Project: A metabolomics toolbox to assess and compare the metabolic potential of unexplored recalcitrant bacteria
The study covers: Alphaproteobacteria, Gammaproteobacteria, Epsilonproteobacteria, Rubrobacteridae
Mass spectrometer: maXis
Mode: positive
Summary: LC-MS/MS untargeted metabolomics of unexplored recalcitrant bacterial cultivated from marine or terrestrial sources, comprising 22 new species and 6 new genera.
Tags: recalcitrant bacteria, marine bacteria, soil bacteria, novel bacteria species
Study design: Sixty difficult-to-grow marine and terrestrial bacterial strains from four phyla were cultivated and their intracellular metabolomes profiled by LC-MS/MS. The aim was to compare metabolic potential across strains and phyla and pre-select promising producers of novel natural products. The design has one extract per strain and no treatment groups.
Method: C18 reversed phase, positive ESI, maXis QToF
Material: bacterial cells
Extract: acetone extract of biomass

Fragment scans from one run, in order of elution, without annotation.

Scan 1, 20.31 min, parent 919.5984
919.5961 : 100
917.6077 : 5

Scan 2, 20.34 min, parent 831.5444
831.5439 : 100
226.9522 : 3

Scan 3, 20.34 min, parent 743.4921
743.4909 : 100
265.9633 : 5
226.9510 : 5

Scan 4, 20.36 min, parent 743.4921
743.4911 : 100
265.9633 : 6
226.9523 : 5

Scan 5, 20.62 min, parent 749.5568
749.5486 : 100

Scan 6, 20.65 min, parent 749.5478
749.5482 : 100
90.9775 : 3

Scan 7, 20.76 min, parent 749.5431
749.5488 : 100

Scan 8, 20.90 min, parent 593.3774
593.3770 : 100

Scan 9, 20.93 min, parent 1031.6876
1031.6848 : 100
830.5305 : 5
772.4854 : 7

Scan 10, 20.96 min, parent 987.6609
987.6602 : 100
226.9527 : 4

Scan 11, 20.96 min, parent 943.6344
943.6345 : 100
265.9623 : 4
226.9521 : 4
90.9771 : 4

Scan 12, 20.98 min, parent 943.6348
943.6340 : 100
226.9526 : 4
90.9772 : 4

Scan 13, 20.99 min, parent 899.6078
899.6080 : 100
830.5258 : 4
773.4901 : 7
772.4876 : 16
90.9772 : 6

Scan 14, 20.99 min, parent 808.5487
791.5430 : 5
790.5363 : 7
752.5076 : 8
751.5091 : 40
750.5057 : 100
668.4349 : 5
667.4317 : 17
569.4556 : 9
265.9637 : 7
262.0828 : 15
244.0718 : 5
204.0403 : 38
120.9662 : 10
84.0807 : 9

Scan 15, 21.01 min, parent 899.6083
899.6078 : 100
830.5284 : 5
773.4895 : 6
772.4855 : 13
226.9516 : 4
149.0197 : 4

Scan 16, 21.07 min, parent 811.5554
811.5533 : 100
752.5116 : 16
751.5081 : 62
750.5075 : 10
668.4341 : 10
570.4601 : 7
265.9631 : 9
262.0818 : 7
226.9510 : 11
204.0403 : 22
120.9661 : 11
84.0807 : 7

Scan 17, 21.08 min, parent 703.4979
703.4968 : 100
362.9276 : 13
294.9398 : 6
226.9522 : 57
158.9652 : 5
90.9769 : 17

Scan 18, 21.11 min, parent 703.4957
703.4971 : 100
672.4386 : 2
362.9276 : 7
294.9400 : 3
226.9523 : 37
158.9640 : 3
90.9767 : 12

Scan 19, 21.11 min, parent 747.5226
747.5229 : 100

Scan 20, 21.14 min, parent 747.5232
747.5239 : 100

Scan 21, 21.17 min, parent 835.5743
835.5750 : 100
833.5577 : 3
430.9125 : 4
362.9277 : 7
226.9521 : 12
158.9643 : 2
90.9767 : 8

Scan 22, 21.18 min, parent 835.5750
835.5748 : 100
833.5596 : 2
430.9156 : 3
362.9262 : 5
226.9517 : 8
158.9649 : 2
90.9765 : 5

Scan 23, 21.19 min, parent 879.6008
879.6017 : 100
877.5866 : 3
265.9633 : 6
226.9523 : 6
90.9767 : 5

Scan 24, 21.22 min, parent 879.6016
879.6010 : 100
877.5873 : 3
265.9622 : 5
226.9516 : 3
129.9876 : 2
90.9767 : 4

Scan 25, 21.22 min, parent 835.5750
835.5750 : 100
430.9151 : 7
362.9273 : 7
294.9394 : 4
226.9512 : 12
158.9646 : 4
90.9769 : 10

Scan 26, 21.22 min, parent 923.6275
923.6266 : 100
90.9770 : 5

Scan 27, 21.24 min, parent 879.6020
879.6025 : 100
877.5860 : 3
265.9634 : 2
226.9518 : 4
90.9766 : 2

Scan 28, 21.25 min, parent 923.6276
923.6286 : 100
921.6080 : 3
226.9514 : 3
90.9771 : 3

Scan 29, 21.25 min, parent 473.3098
473.3450 : 11
473.3082 : 100

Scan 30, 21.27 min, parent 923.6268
923.6273 : 100
921.6157 : 4
226.9527 : 3
90.9771 : 2

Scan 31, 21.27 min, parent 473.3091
473.3086 : 100
200.9535 : 4

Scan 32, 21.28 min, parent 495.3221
495.3218 : 100
226.9519 : 12
158.9643 : 2
90.9765 : 5

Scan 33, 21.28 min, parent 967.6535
967.6532 : 100
965.6382 : 5
830.5295 : 8
773.4882 : 6
772.4864 : 16
226.9516 : 4
124.9379 : 4
90.9770 : 6

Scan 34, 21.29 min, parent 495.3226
495.3215 : 100
226.9523 : 11
158.9651 : 2
90.9774 : 4

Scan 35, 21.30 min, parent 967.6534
967.6523 : 100
831.5302 : 5
830.5281 : 6
773.4913 : 7
772.4860 : 16
226.9518 : 7
90.9768 : 4

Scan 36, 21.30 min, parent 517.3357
517.3351 : 100
242.9234 : 3

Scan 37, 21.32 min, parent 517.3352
517.3345 : 100
226.9527 : 2

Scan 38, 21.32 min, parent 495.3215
495.3217 : 100
226.9519 : 14
158.9648 : 3
90.9760 : 3

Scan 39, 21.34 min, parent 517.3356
517.3350 : 100
311.2950 : 2
226.9528 : 3

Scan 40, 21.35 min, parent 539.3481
539.3474 : 100
265.9630 : 15
226.9524 : 7
200.9532 : 6
129.9876 : 8

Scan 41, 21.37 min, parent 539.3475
539.3480 : 100
265.9633 : 11
226.9512 : 6
200.9526 : 4
129.9874 : 3
90.9768 : 4

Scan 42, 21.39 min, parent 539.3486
539.3470 : 100
265.9626 : 10
226.9521 : 5
200.9516 : 3
197.9739 : 2
129.9879 : 8
90.9767 : 5
85.9975 : 2

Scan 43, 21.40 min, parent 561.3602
561.3606 : 100
226.9514 : 5

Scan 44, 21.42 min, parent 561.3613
561.3962 : 5
561.3613 : 100

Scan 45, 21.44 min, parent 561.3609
561.3611 : 100
311.2952 : 3

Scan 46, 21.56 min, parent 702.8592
685.4504 : 4
430.9160 : 6
362.9277 : 20
294.9393 : 11
226.9517 : 100
158.9647 : 9
90.9768 : 43

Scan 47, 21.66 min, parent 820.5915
820.5914 : 100
226.9519 : 5
138.0551 : 12
126.0555 : 5
98.0610 : 4
96.0443 : 4
90.9766 : 4
84.0449 : 5

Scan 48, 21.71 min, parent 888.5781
822.5975 : 14
821.5953 : 47
820.5914 : 100
138.0552 : 9
126.0546 : 4

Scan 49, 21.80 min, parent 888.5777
822.5974 : 13
821.5963 : 55
820.5919 : 100
138.0555 : 14
96.0445 : 5

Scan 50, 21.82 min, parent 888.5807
822.5977 : 12
821.5953 : 53
820.5917 : 100
144.0657 : 5
138.0553 : 17
126.0553 : 5

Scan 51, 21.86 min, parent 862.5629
796.5779 : 11
795.5784 : 51
794.5751 : 100
168.1381 : 5
144.0654 : 5
138.0554 : 12

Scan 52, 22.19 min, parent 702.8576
430.9151 : 5
362.9271 : 24
294.9390 : 11
226.9518 : 100
158.9644 : 6
90.9768 : 39

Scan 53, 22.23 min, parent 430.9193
429.3192 : 21
227.9560 : 5
226.9518 : 100
158.9645 : 81
90.9768 : 77

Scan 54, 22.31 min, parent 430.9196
429.3188 : 23
227.9550 : 7
226.9522 : 100
158.9645 : 91
90.9770 : 86

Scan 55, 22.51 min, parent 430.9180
429.3186 : 14
227.9545 : 4
226.9518 : 100
158.9642 : 77
90.9768 : 71

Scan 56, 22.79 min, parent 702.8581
430.9141 : 9
362.9270 : 24
294.9401 : 9
226.9519 : 100
158.9644 : 7
90.9766 : 40

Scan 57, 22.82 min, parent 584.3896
584.3896 : 100
265.9628 : 4
242.9256 : 8
226.9517 : 13
90.9767 : 5

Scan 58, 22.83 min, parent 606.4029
606.4032 : 100
401.9383 : 4
266.9662 : 3
265.9629 : 47
226.9521 : 28
197.9741 : 3
129.9879 : 16
90.9767 : 15
85.9972 : 7

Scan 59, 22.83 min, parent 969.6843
969.6851 : 100
430.9147 : 4
226.9507 : 8
158.9639 : 4
90.9771 : 11

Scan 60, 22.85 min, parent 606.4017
606.4022 : 100
401.9391 : 5
266.9651 : 6
265.9627 : 54
226.9518 : 29
158.9642 : 5
129.9880 : 16
90.9770 : 14
85.9977 : 6

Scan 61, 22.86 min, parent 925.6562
925.6578 : 100
226.9518 : 12
158.9651 : 5
129.9878 : 5
90.9767 : 8

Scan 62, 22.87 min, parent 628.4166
628.4160 : 100
226.9518 : 5

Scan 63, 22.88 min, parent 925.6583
925.6595 : 100
226.9526 : 9
129.9877 : 5
90.9771 : 9

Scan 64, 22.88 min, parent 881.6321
881.6327 : 100
226.9518 : 9
129.9875 : 4
90.9765 : 7

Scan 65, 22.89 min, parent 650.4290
650.4291 : 100
242.9251 : 8
226.9515 : 6

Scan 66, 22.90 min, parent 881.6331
881.6324 : 100
265.9660 : 4
226.9510 : 7
158.9637 : 6
90.9766 : 5

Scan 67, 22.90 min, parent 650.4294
650.4294 : 100
242.9262 : 9
226.9523 : 5
90.9770 : 7

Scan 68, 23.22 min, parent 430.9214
429.3184 : 17
227.9548 : 5
226.9519 : 100
158.9643 : 79
90.9768 : 63

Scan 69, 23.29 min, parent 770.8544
430.9139 : 18
362.9267 : 43
294.9388 : 13
226.9518 : 100
158.9641 : 17
129.9878 : 4
90.9766 : 55

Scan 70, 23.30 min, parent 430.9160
429.3188 : 18
226.9518 : 100
158.9641 : 75
90.9767 : 64

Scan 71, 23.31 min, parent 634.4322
634.4318 : 21
430.9150 : 7
362.9264 : 24
294.9389 : 10
226.9516 : 100
158.9639 : 12
90.9767 : 43

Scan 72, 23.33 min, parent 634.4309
634.4327 : 19
430.9144 : 9
362.9262 : 24
294.9383 : 8
226.9516 : 100
158.9644 : 10
90.9767 : 43

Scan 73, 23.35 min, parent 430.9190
429.3199 : 15
226.9518 : 100
158.9642 : 79
90.9767 : 61

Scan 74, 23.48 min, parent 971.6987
971.7007 : 100
566.8911 : 5
498.9035 : 9
430.9149 : 31
362.9269 : 19
226.9516 : 25
158.9643 : 17
90.9767 : 32

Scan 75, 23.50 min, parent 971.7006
971.6995 : 100
566.8865 : 2
498.9024 : 2
430.9133 : 9
362.9266 : 6
226.9511 : 9
158.9639 : 4
90.9766 : 10

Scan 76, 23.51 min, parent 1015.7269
1015.7249 : 100
537.9146 : 2
469.9243 : 4
430.9130 : 4
401.9353 : 3
362.9255 : 4
265.9622 : 2
226.9514 : 7
158.9646 : 4
129.9878 : 7
90.9766 : 7

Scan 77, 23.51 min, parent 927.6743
927.6747 : 100
226.9527 : 5
158.9640 : 3
90.9768 : 3

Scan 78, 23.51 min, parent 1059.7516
1059.7531 : 100
430.9153 : 4
226.9529 : 6
158.9640 : 5
90.9766 : 5

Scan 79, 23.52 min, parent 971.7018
971.6993 : 100
689.4459 : 1
498.9005 : 2
430.9146 : 4
362.9258 : 3
294.9399 : 1
226.9520 : 3
158.9639 : 2
90.9768 : 4

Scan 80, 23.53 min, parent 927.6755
927.6754 : 100
265.9620 : 1
226.9523 : 2
158.9642 : 1
90.9766 : 2

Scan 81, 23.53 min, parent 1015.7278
1015.7269 : 100
733.4689 : 2
537.9109 : 2
469.9255 : 2
430.9154 : 2
401.9366 : 4
362.9264 : 2
265.9634 : 3
226.9515 : 5
158.9643 : 3
129.9876 : 5
90.9764 : 6

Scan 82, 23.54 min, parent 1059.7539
1059.7528 : 100
226.9513 : 6
158.9638 : 3
129.9880 : 3

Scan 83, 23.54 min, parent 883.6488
883.6478 : 100
226.9525 : 2

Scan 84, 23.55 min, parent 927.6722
927.6731 : 100
265.9627 : 1
226.9524 : 2
129.9868 : 1
90.9768 : 1

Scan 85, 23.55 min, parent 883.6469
883.6483 : 100
265.9630 : 2
226.9529 : 2
90.9771 : 2

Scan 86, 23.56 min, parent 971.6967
971.6989 : 100
430.9136 : 6
362.9259 : 4
226.9510 : 4
158.9639 : 2
90.9766 : 7

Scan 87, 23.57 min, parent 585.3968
585.3967 : 100
362.9265 : 1
265.9621 : 2
226.9521 : 4
90.9769 : 2

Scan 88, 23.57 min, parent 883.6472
883.6473 : 100
226.9522 : 1
158.9646 : 1

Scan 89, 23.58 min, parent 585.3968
585.3981 : 100
265.9624 : 1
226.9521 : 3
129.9890 : 1
90.9763 : 1

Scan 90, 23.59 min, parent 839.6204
839.6212 : 100
430.9137 : 10
362.9263 : 11
294.9402 : 3
265.9615 : 3
226.9515 : 16
158.9646 : 3
90.9766 : 16

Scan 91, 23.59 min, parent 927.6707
927.6750 : 100
226.9518 : 8
158.9640 : 4
90.9770 : 4
